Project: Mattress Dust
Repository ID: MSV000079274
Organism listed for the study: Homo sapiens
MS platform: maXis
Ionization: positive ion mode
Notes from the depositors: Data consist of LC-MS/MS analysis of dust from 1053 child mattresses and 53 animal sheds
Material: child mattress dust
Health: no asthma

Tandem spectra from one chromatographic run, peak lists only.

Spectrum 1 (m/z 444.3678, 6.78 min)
[444.366,47]|[326.276,6]|[325.274,22]|[308.266,23]|[307.262,100]|[263.237,17]|[245.225,7]|[135.116,4]|
[133.102,13]|[123.075,5]|[121.100,8]|[107.086,15]|[105.070,4]|[99.043,18]

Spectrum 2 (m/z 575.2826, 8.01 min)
[575.283,100]|[573.399,59]|[495.326,7]|[455.335,11]|[177.113,4]

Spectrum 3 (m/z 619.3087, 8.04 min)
[619.310,100]|[617.422,64]|[499.362,4]

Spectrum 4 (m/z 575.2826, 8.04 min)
[575.283,100]|[573.394,96]|[495.333,4]|[456.337,4]|[455.335,11]

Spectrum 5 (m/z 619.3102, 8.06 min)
[619.310,100]|[617.423,40]|[500.366,2]|[499.360,7]

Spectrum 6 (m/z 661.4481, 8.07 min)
[661.449,100]|[563.404,5]|[562.404,14]|[561.395,15]|[544.387,4]|[543.388,11]

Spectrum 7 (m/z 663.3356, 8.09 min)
[663.335,100]|[661.450,32]|[583.390,2]|[544.389,2]|[543.382,4]

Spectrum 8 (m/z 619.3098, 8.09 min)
[619.308,100]|[617.422,70]|[499.360,9]

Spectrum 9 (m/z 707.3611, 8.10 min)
[707.362,100]|[705.473,33]|[607.427,5]|[606.435,3]|[605.427,4]|[588.412,3]|[587.413,3]

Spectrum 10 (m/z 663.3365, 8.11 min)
[663.337,100]|[661.451,28]|[562.395,2]|[544.386,2]|[543.386,5]|[133.084,2]

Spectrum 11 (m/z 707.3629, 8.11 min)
[707.361,100]|[705.472,10]|[607.422,5]|[606.428,3]|[605.412,3]|[588.426,2]|[587.413,4]

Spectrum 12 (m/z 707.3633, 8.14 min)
[707.364,100]|[705.476,5]|[607.427,3]|[606.436,5]|[605.420,3]|[587.412,5]

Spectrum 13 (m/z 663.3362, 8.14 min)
[663.336,100]|[661.449,34]|[543.388,8]|[133.087,5]

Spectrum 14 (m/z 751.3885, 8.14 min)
[751.390,100]|[749.509,10]|[650.454,8]|[649.453,5]

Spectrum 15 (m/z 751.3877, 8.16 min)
[751.389,100]|[749.506,4]|[651.450,5]|[650.448,6]|[649.445,3]|[631.436,5]

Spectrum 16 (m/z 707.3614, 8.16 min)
[707.363,100]|[705.471,7]|[587.413,4]

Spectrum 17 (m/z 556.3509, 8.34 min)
[556.349,100]|[377.216,4]|[333.190,7]|[177.111,4]|[144.073,4]|[133.086,7]

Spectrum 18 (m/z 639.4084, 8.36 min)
[639.407,100]

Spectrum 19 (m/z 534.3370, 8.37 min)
[534.336,100]|[531.833,4]|[463.243,4]|[421.240,4]|[377.219,6]|[333.190,4]|[144.078,5]

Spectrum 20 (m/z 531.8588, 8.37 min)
[529.363,72]|[525.284,37]|[399.262,37]|[377.219,34]|[333.187,61]|[289.165,31]|[177.112,77]|[166.089,48]|
[144.077,80]|[133.087,100]

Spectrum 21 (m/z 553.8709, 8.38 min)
[552.357,28]|[551.354,100]|[465.251,7]|[124.079,5]

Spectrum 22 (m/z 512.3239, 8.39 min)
[512.324,100]|[509.325,5]|[377.211,7]|[333.189,6]|[289.157,5]|[177.112,9]|[166.089,7]|[144.076,11]|
[133.088,14]

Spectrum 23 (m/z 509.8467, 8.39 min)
[508.330,47]|[507.327,100]|[421.230,5]|[377.216,5]|[334.188,6]|[333.188,18]|[289.163,8]|[177.112,9]|
[166.090,7]|[144.077,10]

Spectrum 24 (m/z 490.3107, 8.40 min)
[490.309,100]|[488.368,4]|[487.357,6]|[487.297,5]|[437.232,3]|[385.264,3]|[333.188,6]|[221.138,3]|
[177.113,3]|[144.075,5]|[133.086,6]

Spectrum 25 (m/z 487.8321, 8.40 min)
[485.344,37]|[481.266,35]|[465.292,24]|[463.254,30]|[377.209,30]|[375.198,34]|[333.185,100]|[289.164,64]|
[247.207,28]|[188.100,37]|[177.112,79]|[166.087,62]|[144.080,47]|[133.084,80]

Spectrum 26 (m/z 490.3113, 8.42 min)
[490.311,100]|[488.365,7]|[487.800,6]|[487.351,7]|[487.301,7]|[377.213,5]|[333.188,8]|[289.170,6]|
[166.088,5]|[144.078,5]|[133.086,11]

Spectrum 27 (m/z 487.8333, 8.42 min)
[419.227,35]|[391.188,26]|[377.220,35]|[375.197,26]|[333.186,100]|[289.158,28]|[177.109,76]|[166.090,31]|
[144.075,39]|[133.084,29]

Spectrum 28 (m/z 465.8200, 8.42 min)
[464.305,60]|[463.304,100]|[385.177,5]|[377.209,8]|[375.198,6]|[337.166,6]|[333.188,20]|[289.165,10]|
[199.094,4]|[177.112,16]|[166.092,4]|[144.076,8]|[133.086,20]

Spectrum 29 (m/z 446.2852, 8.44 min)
[446.284,100]|[444.333,10]|[443.326,4]|[437.235,4]|[333.190,9]|[289.157,5]|[221.141,6]|[144.078,7]|
[133.086,8]

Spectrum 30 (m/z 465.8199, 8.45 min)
[464.306,46]|[463.303,100]|[215.086,5]|[133.083,4]|[127.038,5]

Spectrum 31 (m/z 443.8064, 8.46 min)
[377.219,52]|[333.187,94]|[221.142,87]|[178.116,44]|[177.113,100]|[144.079,71]|[133.086,86]|[121.067,53]

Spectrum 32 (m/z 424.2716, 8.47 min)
[424.273,100]|[421.771,19]|[385.184,34]|[324.324,87]|[309.276,26]|[133.085,28]

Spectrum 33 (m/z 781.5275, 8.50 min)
[781.527,100]

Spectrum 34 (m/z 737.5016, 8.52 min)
[737.501,100]

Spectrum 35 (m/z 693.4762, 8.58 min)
[693.476,100]|[693.393,2]

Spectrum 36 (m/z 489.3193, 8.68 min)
[489.320,17]|[487.360,100]|[429.318,6]

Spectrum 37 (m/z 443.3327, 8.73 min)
[443.333,100]|[385.287,3]|[324.319,4]|[310.281,9]|[309.277,19]

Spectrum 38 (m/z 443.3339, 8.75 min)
[443.333,100]|[323.295,2]|[310.286,5]|[309.277,32]

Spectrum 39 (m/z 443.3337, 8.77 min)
[443.333,100]|[324.324,3]|[323.292,3]|[310.283,9]|[309.279,26]

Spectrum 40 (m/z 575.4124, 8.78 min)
[575.413,100]

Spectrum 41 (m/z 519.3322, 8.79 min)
[519.332,100]|[517.370,67]|[516.818,6]|[377.211,4]|[375.211,6]|[359.211,4]|[333.187,6]|[332.186,3]|
[289.159,3]|[232.054,3]|[181.003,4]|[177.113,8]|[162.991,8]|[144.078,7]|[133.085,5]|[122.066,4]

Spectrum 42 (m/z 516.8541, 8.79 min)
[507.285,26]|[494.300,32]|[377.215,41]|[333.190,52]|[289.164,43]|[283.260,26]|[187.132,28]|[177.113,52]|
[166.092,27]|[155.098,38]|[144.077,57]|[133.085,100]

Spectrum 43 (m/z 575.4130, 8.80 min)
[575.411,100]|[427.200,3]

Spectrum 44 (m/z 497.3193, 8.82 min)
[497.319,100]|[494.804,7]|[494.309,4]|[427.212,3]|[421.239,5]|[377.216,6]|[333.188,8]|[289.166,3]|
[177.111,4]|[144.077,9]|[133.086,10]

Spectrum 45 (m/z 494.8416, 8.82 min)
[481.265,50]|[443.307,35]|[427.213,44]|[421.241,33]|[377.215,45]|[333.190,63]|[289.159,100]|[221.139,31]|
[177.112,80]|[166.090,34]|[144.077,36]|[133.086,82]|[124.080,38]

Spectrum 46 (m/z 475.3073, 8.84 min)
[475.306,100]|[473.344,40]|[472.803,6]|[472.292,4]|[385.248,4]|[377.214,6]|[333.189,15]|[177.113,6]|
[166.091,4]|[144.075,8]|[133.085,5]

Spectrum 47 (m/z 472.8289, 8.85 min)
[437.238,31]|[377.215,47]|[333.188,47]|[221.140,31]|[177.112,66]|[144.076,68]|[133.083,100]

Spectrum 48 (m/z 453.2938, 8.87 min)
[453.292,100]|[451.283,5]|[450.778,11]|[437.233,9]|[419.225,6]|[370.296,8]|[333.186,10]|[144.079,6]

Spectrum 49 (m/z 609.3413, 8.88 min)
[609.340,100]|[608.380,1]

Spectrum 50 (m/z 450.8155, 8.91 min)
[371.302,6]|[370.300,19]|[369.298,100]

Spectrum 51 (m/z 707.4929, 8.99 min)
[707.492,100]|[133.086,1]

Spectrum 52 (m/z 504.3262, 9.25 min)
[504.326,100]|[502.376,5]|[501.368,6]|[501.316,10]|[333.188,6]|[177.109,11]|[166.087,5]|[144.075,9]|
[133.082,7]

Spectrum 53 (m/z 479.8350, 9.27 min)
[457.298,25]|[437.232,23]|[413.286,25]|[399.275,23]|[377.216,23]|[333.187,34]|[289.158,26]|[177.109,55]|
[166.089,42]|[144.076,95]|[133.084,100]

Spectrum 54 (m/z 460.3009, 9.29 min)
[460.299,100]|[457.294,7]|[375.204,8]|[177.110,9]|[166.089,10]|[144.074,8]|[133.086,11]

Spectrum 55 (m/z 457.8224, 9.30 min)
[435.220,41]|[419.225,44]|[393.204,38]|[377.215,87]|[177.112,57]|[144.077,54]|[133.088,100]

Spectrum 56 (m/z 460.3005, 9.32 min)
[460.298,100]|[144.074,16]

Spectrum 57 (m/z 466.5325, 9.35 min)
[466.534,100]|[369.362,5]|[368.354,22]|[328.324,4]|[312.295,5]|[311.297,23]|[298.345,9]

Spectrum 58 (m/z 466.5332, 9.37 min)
[466.533,100]|[369.354,4]|[368.352,12]|[328.320,3]|[311.292,7]|[298.343,4]|[270.315,3]|[214.253,6]|
[102.091,3]

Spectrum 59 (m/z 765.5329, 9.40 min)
[765.531,100]|[765.279,2]

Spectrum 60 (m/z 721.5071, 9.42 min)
[721.506,100]|[177.109,1]

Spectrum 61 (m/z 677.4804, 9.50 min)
[677.480,100]|[643.411,1]

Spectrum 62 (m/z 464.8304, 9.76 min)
[377.217,40]|[298.345,100]|[242.284,76]|[214.253,50]|[133.085,41]

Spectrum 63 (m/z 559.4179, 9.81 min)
[559.416,100]|[557.388,4]

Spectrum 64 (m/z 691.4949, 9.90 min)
[691.494,100]|[650.909,2]

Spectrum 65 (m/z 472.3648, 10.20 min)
[472.368,100]|[188.127,38]

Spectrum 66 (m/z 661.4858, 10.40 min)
[661.487,100]|[661.360,1]

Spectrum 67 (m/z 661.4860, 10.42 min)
[661.487,100]|[177.111,1]

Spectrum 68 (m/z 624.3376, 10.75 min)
[624.339,100]|[512.211,20]|[511.210,79]|[278.093,17]

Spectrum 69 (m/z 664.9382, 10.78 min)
[664.938,100]|[657.364,6]|[188.104,6]|[177.113,7]|[166.090,10]|[144.075,13]|[133.084,9]

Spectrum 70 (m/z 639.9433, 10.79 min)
[377.212,25]|[210.112,34]|[177.113,69]|[166.091,53]|[144.078,74]|[133.085,100]

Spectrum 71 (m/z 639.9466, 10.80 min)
[221.141,27]|[177.110,47]|[166.088,62]|[144.076,55]|[133.085,100]

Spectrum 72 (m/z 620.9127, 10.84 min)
[620.909,100]|[618.885,7]|[333.190,8]|[188.105,7]|[177.110,15]|[166.091,17]|[133.087,11]

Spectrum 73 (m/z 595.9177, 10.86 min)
[463.240,31]|[421.238,30]|[419.220,26]|[377.216,30]|[221.132,30]|[188.100,44]|[177.111,62]|[166.089,55]|
[144.077,34]|[133.085,100]

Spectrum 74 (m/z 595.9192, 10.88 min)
[421.243,38]|[419.218,43]|[377.210,53]|[177.111,40]|[166.090,38]|[144.078,58]|[133.085,100]
